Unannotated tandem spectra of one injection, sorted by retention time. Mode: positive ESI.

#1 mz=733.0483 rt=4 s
|Ion m/z|I(rel)|
|:-:|:-:|
|115.0357|13|
|130.9997|10|
|149.0120|10|
|377.0177|6|
|386.0254|4|
|622.0272|36|
|623.0312|4|
|644.0101|100|
|645.0137|7|

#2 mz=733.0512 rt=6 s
|Ion m/z|I(rel)|
|:-:|:-:|
|115.0365|17|
|131.0018|25|
|134.9951|4|
|149.0120|8|
|377.0174|13|
|562.0051|4|
|602.0202|6|
|622.0323|54|
|623.0193|5|
|644.0105|100|
|645.0176|11|

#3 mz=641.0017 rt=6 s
|Ion m/z|I(rel)|
|:-:|:-:|
|305.9823|26|
|582.0229|30|
|602.0244|100|
|603.0248|23|

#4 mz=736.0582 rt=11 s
|Ion m/z|I(rel)|
|:-:|:-:|
|115.0359|6|
|131.0022|19|
|149.0133|11|
|167.0232|6|
|377.0155|10|
|602.0222|4|
|622.0336|31|
|623.0314|5|
|644.0099|100|
|645.0083|12|
|646.0016|3|

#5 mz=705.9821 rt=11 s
|Ion m/z|I(rel)|
|:-:|:-:|
|582.0226|7|
|602.0195|27|
|603.0280|5|
|644.0111|100|
|644.7343|5|
|645.0098|20|
|705.9830|34|

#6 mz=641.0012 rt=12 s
|Ion m/z|I(rel)|
|:-:|:-:|
|582.0126|34|
|602.0186|100|
|603.0267|26|
|622.0281|31|

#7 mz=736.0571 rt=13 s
|Ion m/z|I(rel)|
|:-:|:-:|
|115.0376|12|
|131.0025|10|
|149.0114|4|
|167.0226|5|
|377.0164|5|
|602.0183|6|
|622.0317|50|
|623.0397|10|
|644.0090|100|
|645.0123|21|

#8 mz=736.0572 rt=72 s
|Ion m/z|I(rel)|
|:-:|:-:|
|115.0366|7|
|131.0014|15|
|149.0118|5|
|377.0200|12|
|622.0314|32|
|623.0358|4|
|644.0093|100|
|645.0102|17|
|646.0221|4|

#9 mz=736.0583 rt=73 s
|Ion m/z|I(rel)|
|:-:|:-:|
|115.0362|7|
|131.0005|6|
|149.0129|4|
|377.0146|8|
|602.0301|4|
|622.0259|34|
|623.0210|6|
|644.0112|100|
|645.0150|15|

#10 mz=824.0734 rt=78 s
|Ion m/z|I(rel)|
|:-:|:-:|
|188.0709|29|
|203.0524|68|
|204.0579|4|
|205.0992|16|
|622.0292|100|
|623.0341|12|
|644.0095|40|
|645.0125|8|

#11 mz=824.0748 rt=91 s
|Ion m/z|I(rel)|
|:-:|:-:|
|188.0667|5|
|203.0527|100|
|204.0571|11|
|644.0151|46|
|645.0195|9|

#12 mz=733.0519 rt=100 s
|Ion m/z|I(rel)|
|:-:|:-:|
|90.9786|5|
|115.0355|16|
|131.0020|18|
|149.0132|9|
|377.0114|9|
|602.0413|5|
|622.0304|35|
|623.0300|6|
|644.0107|100|
|645.0217|10|

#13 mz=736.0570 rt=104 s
|Ion m/z|I(rel)|
|:-:|:-:|
|115.0370|12|
|131.0018|10|
|149.0106|7|
|377.0198|5|
|622.0300|23|
|644.0094|100|
|645.0165|16|

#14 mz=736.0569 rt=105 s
|Ion m/z|I(rel)|
|:-:|:-:|
|115.0368|14|
|131.0011|9|
|149.0107|4|
|377.0185|10|
|622.0317|16|
|623.0204|4|
|644.0120|100|
|645.0119|14|
|646.0192|4|

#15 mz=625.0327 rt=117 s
|Ion m/z|I(rel)|
|:-:|:-:|
|477.9897|4|
|540.0065|11|
|558.0172|4|
|622.0287|100|
|623.0316|18|

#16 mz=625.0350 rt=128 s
|Ion m/z|I(rel)|
|:-:|:-:|
|477.9897|4|
|540.0067|11|
|558.0168|3|
|622.0287|100|
|623.0319|18|

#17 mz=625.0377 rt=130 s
|Ion m/z|I(rel)|
|:-:|:-:|
|477.9891|5|
|540.0059|11|
|558.0164|4|
|622.0286|100|
|623.0309|18|

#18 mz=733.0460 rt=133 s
|Ion m/z|I(rel)|
|:-:|:-:|
|115.0361|14|
|131.0027|20|
|149.0154|4|
|167.0209|6|
|377.0208|6|
|386.0277|4|
|602.0238|11|
|622.0331|37|
|623.0355|8|
|624.0463|4|
|644.0100|100|
|645.0145|7|

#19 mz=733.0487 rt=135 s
|Ion m/z|I(rel)|
|:-:|:-:|
|115.0359|17|
|131.0019|11|
|149.0131|7|
|377.0182|7|
|602.0234|10|
|622.0273|32|
|623.0243|4|
|644.0115|100|
|645.0182|11|

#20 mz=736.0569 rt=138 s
|Ion m/z|I(rel)|
|:-:|:-:|
|115.0385|5|
|131.0002|13|
|149.0119|9|
|377.0172|8|
|622.0261|21|
|623.0286|4|
|644.0096|100|
|645.0126|16|

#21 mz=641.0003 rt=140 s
|Ion m/z|I(rel)|
|:-:|:-:|
|602.0217|100|

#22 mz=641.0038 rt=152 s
|Ion m/z|I(rel)|
|:-:|:-:|
|602.0275|100|
|622.0347|39|

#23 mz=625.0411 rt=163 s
|Ion m/z|I(rel)|
|:-:|:-:|
|477.9890|4|
|540.0061|11|
|558.0179|4|
|622.0287|100|
|623.0314|18|

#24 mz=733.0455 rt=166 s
|Ion m/z|I(rel)|
|:-:|:-:|
|115.0361|16|
|131.0006|11|
|149.0114|11|
|377.0172|12|
|386.0185|4|
|622.0257|26|
|623.0365|4|
|624.0293|4|
|644.0103|100|
|645.0097|12|

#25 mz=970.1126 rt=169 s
|Ion m/z|I(rel)|
|:-:|:-:|
|185.0419|15|
|349.0898|100|
|350.0929|20|

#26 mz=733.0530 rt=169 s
|Ion m/z|I(rel)|
|:-:|:-:|
|115.0363|13|
|131.0019|30|
|149.0119|6|
|167.0232|11|
|377.0155|10|
|386.0281|5|
|602.0228|8|
|622.0275|37|
|644.0093|100|
|645.0171|7|

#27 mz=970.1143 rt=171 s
|Ion m/z|I(rel)|
|:-:|:-:|
|185.0419|14|
|349.0900|100|
|350.0928|18|

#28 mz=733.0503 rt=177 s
|Ion m/z|I(rel)|
|:-:|:-:|
|115.0369|16|
|131.0010|16|
|167.0243|6|
|297.0751|7|
|377.0152|13|
|602.0302|4|
|622.0282|34|
|623.0330|7|
|644.0096|100|
|645.0115|16|

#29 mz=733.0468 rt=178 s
|Ion m/z|I(rel)|
|:-:|:-:|
|115.0369|10|
|130.9990|16|
|149.0102|9|
|158.9638|5|
|297.0711|5|
|377.0211|22|
|602.0200|7|
|622.0270|57|
|623.0286|15|
|644.0070|100|
|645.0099|13|
|680.0046|5|

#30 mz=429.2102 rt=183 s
|Ion m/z|I(rel)|
|:-:|:-:|
|131.0495|5|
|147.0427|8|
|216.9798|6|
|271.0594|35|
|371.1593|5|
|429.2098|100|

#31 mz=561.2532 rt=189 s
|Ion m/z|I(rel)|
|:-:|:-:|
|149.0594|5|
|270.0793|5|
|271.0569|12|
|297.0734|10|
|298.0755|5|
|335.0901|12|
|561.2491|100|

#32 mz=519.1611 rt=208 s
|Ion m/z|I(rel)|
|:-:|:-:|
|271.0594|16|
|297.0759|100|
|298.0793|19|
|340.0841|3|

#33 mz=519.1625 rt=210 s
|Ion m/z|I(rel)|
|:-:|:-:|
|271.0594|22|
|272.0636|4|
|297.0752|100|
|298.0791|18|
|299.0823|4|
|340.0791|3|
|459.1306|3|
|517.2251|3|

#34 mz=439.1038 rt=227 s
|Ion m/z|I(rel)|
|:-:|:-:|
|105.0700|10|
|129.1011|5|
|133.0647|61|
|134.0701|8|
|144.9906|13|
|155.0469|15|
|156.0537|10|
|185.0423|27|
|307.0453|100|
|308.0477|21|
|309.0465|8|
|437.1431|9|
|437.2100|7|
|439.1015|17|

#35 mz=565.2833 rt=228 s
|Ion m/z|I(rel)|
|:-:|:-:|
|175.1045|7|
|203.1052|5|
|229.1546|13|
|271.0575|6|
|283.0595|15|
|297.0760|31|
|313.0707|28|
|314.0860|5|
|323.1011|6|
|337.0697|16|
|367.0867|8|
|397.0924|7|
|415.1005|8|
|416.1066|5|
|433.1055|5|
|565.2831|100|

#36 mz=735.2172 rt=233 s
|Ion m/z|I(rel)|
|:-:|:-:|
|98.9757|7|
|131.0018|16|
|158.9960|9|
|167.0223|7|
|271.0618|5|
|297.0801|9|
|377.0162|8|
|483.1780|6|
|494.5322|4|
|501.1863|7|
|525.1848|12|
|543.1819|20|
|569.1716|20|
|570.1691|8|
|587.1795|45|
|588.1805|8|
|589.1722|5|
|622.0293|33|
|623.0259|6|
|644.0103|100|
|645.0159|12|
|645.2191|7|
|646.0259|5|
|689.2111|7|
|707.2278|5|

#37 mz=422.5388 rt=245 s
|Ion m/z|I(rel)|
|:-:|:-:|
|112.9906|46|
|131.0014|100|
|149.0111|71|
|280.4727|19|
|288.4814|25|
|320.4872|21|
|376.5161|37|

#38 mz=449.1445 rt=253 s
|Ion m/z|I(rel)|
|:-:|:-:|
|116.0709|5|
|158.9968|7|
|177.0076|6|
|237.0294|9|
|241.0744|7|
|271.0617|62|
|272.0657|12|
|283.0627|8|
|284.0675|100|
|285.0724|8|
|287.0534|8|
|297.0746|81|
|298.0788|23|

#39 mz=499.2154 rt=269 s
|Ion m/z|I(rel)|
|:-:|:-:|
|129.1017|4|
|277.1509|3|
|295.1575|10|
|296.1623|4|
|313.1691|5|
|337.1683|18|
|355.1711|7|
|437.2144|11|
|439.1819|6|
|441.2455|11|
|442.2460|5|
|457.2170|9|
|499.2143|100|

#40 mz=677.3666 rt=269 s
|Ion m/z|I(rel)|
|:-:|:-:|
|120.0810|9|
|169.0968|5|
|217.1347|26|
|219.1458|7|
|245.1284|32|
|247.1371|7|
|360.1918|14|
|361.1923|6|
|375.1089|7|
|431.2297|7|
|433.1328|6|
|441.2391|6|
|441.2708|6|
|622.0466|5|
|674.3558|8|
|677.3618|100|

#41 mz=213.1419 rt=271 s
|Ion m/z|I(rel)|
|:-:|:-:|
|84.9613|9|
|92.0491|7|
|95.0066|11|
|102.9712|5|
|111.0386|34|
|112.0395|9|
|113.0160|33|
|127.0323|24|
|129.0488|100|
|131.0246|7|
|145.0432|24|
|161.9970|6|
|177.0844|7|
|179.1009|12|
|194.0242|14|
|195.0952|8|
|195.1329|18|
|213.1400|20|

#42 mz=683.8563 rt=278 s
|Ion m/z|I(rel)|
|:-:|:-:|
|70.0660|9|
|120.0806|65|
|129.1035|15|
|131.0010|8|
|141.1041|11|
|186.1237|24|
|199.1086|9|
|204.1348|8|
|217.1368|19|
|219.1502|100|
|220.1566|19|
|227.1036|44|
|245.1270|20|
|247.1448|43|
|248.1449|11|
|276.1570|10|
|298.1764|16|
|318.1824|12|
|326.1720|26|
|333.1765|7|
|374.1724|12|
|473.2340|12|
|480.2427|8|
|525.2645|8|
|525.7695|10|
|560.7817|12|
|561.7974|6|
|622.0369|19|

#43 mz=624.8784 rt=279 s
|Ion m/z|I(rel)|
|:-:|:-:|
|477.9905|4|
|540.0067|10|
|558.0170|3|
|622.0290|100|
|623.0315|17|

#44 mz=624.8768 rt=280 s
|Ion m/z|I(rel)|
|:-:|:-:|
|477.9900|4|
|540.0069|11|
|558.0167|4|
|622.0287|100|
|623.0316|17|

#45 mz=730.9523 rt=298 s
|Ion m/z|I(rel)|
|:-:|:-:|
|70.0664|16|
|86.0946|10|
|155.0827|8|
|169.1340|100|
|170.1360|19|
|183.1492|16|
|197.1282|90|
|211.1452|23|
|231.1727|23|
|310.2122|24|
|367.2328|19|
|441.3076|10|
|461.2675|11|
|496.8150|9|
|497.3069|8|
|510.8004|20|
|511.3068|13|
|559.3271|24|
|559.8286|21|
|615.8726|29|
|616.3708|24|
|616.8726|9|
|622.0275|13|
|644.0126|17|
|672.4138|14|
|672.9128|13|
|673.4182|10|
|730.9551|33|

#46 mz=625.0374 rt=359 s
|Ion m/z|I(rel)|
|:-:|:-:|
|477.9894|4|
|540.0060|11|
|558.0159|4|
|622.0287|100|
|623.0312|17|

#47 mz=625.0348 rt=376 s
|Ion m/z|I(rel)|
|:-:|:-:|
|477.9901|4|
|540.0065|12|
|558.0168|4|
|622.0289|100|
|623.0322|18|

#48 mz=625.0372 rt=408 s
|Ion m/z|I(rel)|
|:-:|:-:|
|477.9897|5|
|540.0067|11|
|558.0164|4|
|622.0289|100|
|623.0318|18|

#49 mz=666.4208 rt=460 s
|Ion m/z|I(rel)|
|:-:|:-:|
|123.0404|3|
|177.1126|4|
|184.0741|19|
|622.0353|5|
|623.0140|3|
|666.4166|100|

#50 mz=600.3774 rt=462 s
|Ion m/z|I(rel)|
|:-:|:-:|
|89.0622|2|
|200.9502|4|
|303.1900|2|
|597.3881|6|
|600.3773|100|

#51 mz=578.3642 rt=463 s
|Ion m/z|I(rel)|
|:-:|:-:|
|177.1111|3|
|575.3487|4|
|578.3624|100|

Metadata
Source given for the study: food metagenome
MS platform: maXis
Preparation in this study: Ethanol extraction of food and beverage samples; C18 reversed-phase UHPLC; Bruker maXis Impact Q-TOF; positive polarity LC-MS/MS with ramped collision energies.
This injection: extract: ethanol; material: food and beverage; method: C18 RP-UHPLC, Bruker maXis Impact Q-TOF, positive mode LC-MS/MS
Dataset: Global Foodomics dataset 3500
